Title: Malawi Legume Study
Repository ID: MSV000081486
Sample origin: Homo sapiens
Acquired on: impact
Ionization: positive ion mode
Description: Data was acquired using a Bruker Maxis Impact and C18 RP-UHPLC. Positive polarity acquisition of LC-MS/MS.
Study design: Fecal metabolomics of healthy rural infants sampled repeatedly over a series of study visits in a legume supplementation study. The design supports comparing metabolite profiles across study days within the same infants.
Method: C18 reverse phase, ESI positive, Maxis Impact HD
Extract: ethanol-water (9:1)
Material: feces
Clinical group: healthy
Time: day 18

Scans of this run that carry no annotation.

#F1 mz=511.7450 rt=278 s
strong (>30%): 500.2367 500.7369
medium (5-30%): 501.2394 481.0756 279.0334 501.7377 491.2354 511.7451 321.0444 293.0090 500.1826 233.1854 491.6795 185.0082 383.0787 133.0917 500.6919
weak (<5%): 383.3259 423.3502 492.1392 219.0096 207.0024

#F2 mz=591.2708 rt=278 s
strong (>30%): 303.1639 180.0986 591.2745 343.1592 203.0770
medium (5-30%): 384.1475 146.0574 468.2408 304.1680 236.1034 344.1641 339.1282 282.1075 164.0666 180.1348 181.1006 265.0819 327.1287 223.0720 208.1290 469.2406 385.1482

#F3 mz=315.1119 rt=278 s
strong (>30%): 315.1122 149.0587 180.0995
medium (5-30%): 240.0494 258.0602 303.1697 254.0990 181.0977 242.1024 150.0618 167.0827 196.0650 208.1051 115.0532 195.0748 310.1608 272.1151 107.0443 152.0576 178.0574 251.0732 220.0983

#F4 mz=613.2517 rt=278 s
strong (>30%): 613.2519 313.1449 202.0789 325.1466
medium (5-30%): 89.0564 146.0546 177.1102 490.2199 585.2715 146.0921 450.1912 221.1386 529.2063 168.1012 190.9459 314.1529 413.2284 311.1371 162.0576 366.1401 395.2194 511.2080

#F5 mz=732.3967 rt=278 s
strong (>30%): 732.3931
medium (5-30%): 210.0945 466.2075 730.3710 294.1165 223.1827 716.1075 621.9899 654.5460 192.9072 270.1167 160.0929 146.0597 438.1785 177.1075 241.0499 385.8845 677.2701 250.8711 250.1825 446.0772 499.4954

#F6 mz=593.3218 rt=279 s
strong (>30%): 303.1648 180.0984
medium (5-30%): 593.3224 304.1681 468.2404 343.1581 181.1015 344.1642 591.2762 124.0725
weak (<5%): 164.0677 469.2426 146.0568 384.1522 301.1489 305.1705 203.0772

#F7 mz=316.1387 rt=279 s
strong (>30%): 180.0983 149.0590 303.1655
medium (5-30%): 240.0507 124.0700 181.1012 222.0340 196.0637 258.0634 301.1074 180.9933 228.1378 96.9128 224.1055 306.1067 299.1353 304.1660 135.1004 188.0334 195.0806 138.0831 237.1431

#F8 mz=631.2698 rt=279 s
strong (>30%): 631.2728 365.1334 347.1207 509.2100
medium (5-30%): 348.1179 240.0477 180.0954 359.1228 357.2768 436.7247 562.1379 244.0827 525.2769 228.1485 384.1169 389.1495 452.1718 628.3577 345.1043 462.1928 510.2060 222.1252

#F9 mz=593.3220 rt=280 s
strong (>30%): 303.1648 180.0986
medium (5-30%): 593.3218 468.2408 304.1679 343.1586 181.1021 344.1656 124.0733 469.2431
weak (<5%): 164.0677 301.1464

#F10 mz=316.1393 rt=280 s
strong (>30%): 180.0990 149.0572
medium (5-30%): 303.1637 240.0512 124.0717 222.0400 258.0587 196.0614 304.1653 178.0438 214.0706 181.1003 120.0791 214.8815 242.0643 246.0687 281.1162 299.6723 302.0848 280.1397 156.0147 166.0821

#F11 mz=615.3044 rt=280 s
strong (>30%): 615.3042 313.1469 325.1437
medium (5-30%): 202.0799 613.2490 314.1519 180.0969 413.2247 493.1823 366.1449 511.2002 512.1979 177.1070
weak (<5%): 613.2943 133.0818 367.1583 136.9195 326.1475 315.1553 343.1611 490.2173 203.0833

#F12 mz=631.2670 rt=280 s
strong (>30%): 631.2683 365.1293 347.1245
medium (5-30%): 180.0994 240.0481 177.1087 508.2076 401.1281 452.1712 348.1269 124.0715 341.1192 182.0802 274.9731 509.2008 524.1839 353.0836 428.8683 479.0580 381.1020 367.1382 437.2831

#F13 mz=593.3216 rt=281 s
strong (>30%): 303.1650 180.0983
medium (5-30%): 593.3218 468.2400 304.1677 343.1580 181.1013 344.1637 124.0737
weak (<5%): 469.2430 164.0655 591.3055 305.1721 591.2740

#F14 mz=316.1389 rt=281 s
strong (>30%): 180.0992 149.0558 240.0475 303.1603 181.1038
medium (5-30%): 258.0617 196.0659 303.1187 178.0531 204.0329 201.0588 256.2570 246.1660 254.0654 149.0268 222.0408 253.0842 296.8176 226.0999 254.0956 225.8920 304.1617

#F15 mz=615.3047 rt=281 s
strong (>30%): 615.3010 313.1461 325.1459 511.1939 413.2321
medium (5-30%): 494.1865 202.0813 314.1538 414.2270 512.2044 613.2592 154.9272 493.1856 146.0550 303.1711 395.2204 529.2176 552.2272 213.9659 490.2298 133.0876 347.1124

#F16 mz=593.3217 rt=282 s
strong (>30%): 303.1651 180.0986 593.3203
medium (5-30%): 468.2417 304.1681 343.1590 344.1649 181.1022 124.0739
weak (<5%): 591.3072 305.1710 469.2415 164.0682

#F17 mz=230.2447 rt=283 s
strong (>30%): 230.2439
medium (5-30%): 155.0890 175.0312 144.9996 161.0898 178.9907 185.9618 151.0860 133.9785 165.9957 212.2402
weak (<5%): 121.0969 193.1945

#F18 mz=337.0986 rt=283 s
strong (>30%): 337.0977
medium (5-30%): 240.0536
weak (<5%): 316.1363 302.9148 180.0954 225.2673 132.0076 303.1624 315.1169 272.0624 123.0627 270.9073 214.0726 138.0908 162.0462 220.1370 293.9558 85.0243 267.1664 277.1767 293.0970 150.0542

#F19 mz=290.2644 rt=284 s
strong (>30%): 290.2654
medium (5-30%): 116.0724 242.2416 179.1041 163.1119 282.1208 88.0366 113.9358 138.0108 251.0782 277.1160 234.0545 81.0658 165.0797 272.2593
weak (<5%): 183.9425 218.0519 206.9183

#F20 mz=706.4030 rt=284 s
strong (>30%): 706.4036 644.0023
medium (5-30%): 704.3953 397.2487 310.1730 570.7681 146.0564 357.2746 323.8482 89.0590 228.0985 407.1505 246.1268 625.8588 127.0227 367.3320 408.4397 544.9105 102.0633 522.0663 193.1040 307.1334

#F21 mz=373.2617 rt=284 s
strong (>30%): 355.2569
medium (5-30%): 356.2629 373.2576 337.2880 348.7094 273.1768 327.2128 121.0977 141.1299 255.2102 305.2411 239.1852 300.1245 201.0372 353.2357 177.0531 99.9855 202.0846 361.9926 155.0721 133.1010 159.1189

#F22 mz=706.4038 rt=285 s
strong (>30%): 706.4087 704.3976
medium (5-30%): 643.9738 129.1022 133.0875 440.1207 455.2210 310.1653 438.1913 503.2506 146.0625 292.1588 381.9543 89.0527 199.1245 507.6159 643.0154 124.0811 148.1152 341.1790 155.1026 263.1108

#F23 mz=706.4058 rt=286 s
strong (>30%): 706.4022 704.3856
medium (5-30%): 310.1778 146.0587 644.0018 273.1181 455.2201 164.0945 703.3724 348.0251 217.1329 331.1392 236.1030 336.1643 116.0074 631.3509 681.2491 158.0803 201.9957 398.2499 687.0659 290.1440

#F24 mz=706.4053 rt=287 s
strong (>30%): 706.4050
medium (5-30%): 455.2230 704.3961 643.9982 310.1636 336.1523 129.1020 293.1457 274.1483 151.1091 311.1768 516.3658 666.9091
weak (<5%): 541.9971 456.2121 542.9501 701.3246 439.2138 147.1080 422.5052 607.2048 124.0804

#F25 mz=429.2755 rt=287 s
strong (>30%): 429.2735
medium (5-30%): 191.1732 238.0593 388.4542 369.8674 275.1513 427.3523 375.4118 95.0839 387.9870 306.0860 308.9207 242.9679 334.0030 337.1246 332.8680
weak (<5%): 133.1008 165.0273 189.1595 209.1272 427.1924 147.9768

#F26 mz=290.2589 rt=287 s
strong (>30%): 242.2447 243.2441
medium (5-30%): 266.9232 288.2461 124.9569 189.0381 244.1372 268.0920 90.9752 154.1544 85.9599 265.0921 99.0763 254.2488 272.2430 118.0880 189.1116 218.0391 225.0250 270.1309 158.9974 259.0933

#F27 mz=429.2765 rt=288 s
strong (>30%): 429.2771
medium (5-30%): 413.3019 414.3031 129.0726 341.7090 427.3987
weak (<5%): 415.3071 137.0976 190.9867 427.2184 331.9536 409.1478 292.1422 414.4760 321.2609 406.8601 350.1103 406.4211 325.2298 82.0530 145.0997 260.1176

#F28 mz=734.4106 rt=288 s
strong (>30%): 734.4149
medium (5-30%): 732.3943 146.0561 356.9886 438.2007 372.2969 480.2191 299.1261 442.0863 276.1512 123.0391 260.9134 577.3237 307.1969 721.4057 288.9832 584.3047 209.0965 466.2279 572.5900 174.1225 296.1856

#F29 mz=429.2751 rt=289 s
strong (>30%): 429.2745 413.2957
medium (5-30%): 169.0955 225.1603 367.2939 146.0988 95.0488 285.1779 112.9962 240.1317 192.1247 145.1063 257.2085 299.0125 380.3193 143.0719 255.2095 422.0137 215.1797
weak (<5%): 415.2970 177.1613 226.1712

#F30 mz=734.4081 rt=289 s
strong (>30%): 734.4102
medium (5-30%): 732.4074 466.2027 101.8999 605.4051 460.0834 338.1898 168.1074 684.2184 165.9731 164.1050 225.0968 553.3167 592.3926 237.1386 305.1116 321.0033 363.9968 261.1042 507.7419 611.8234 697.0661
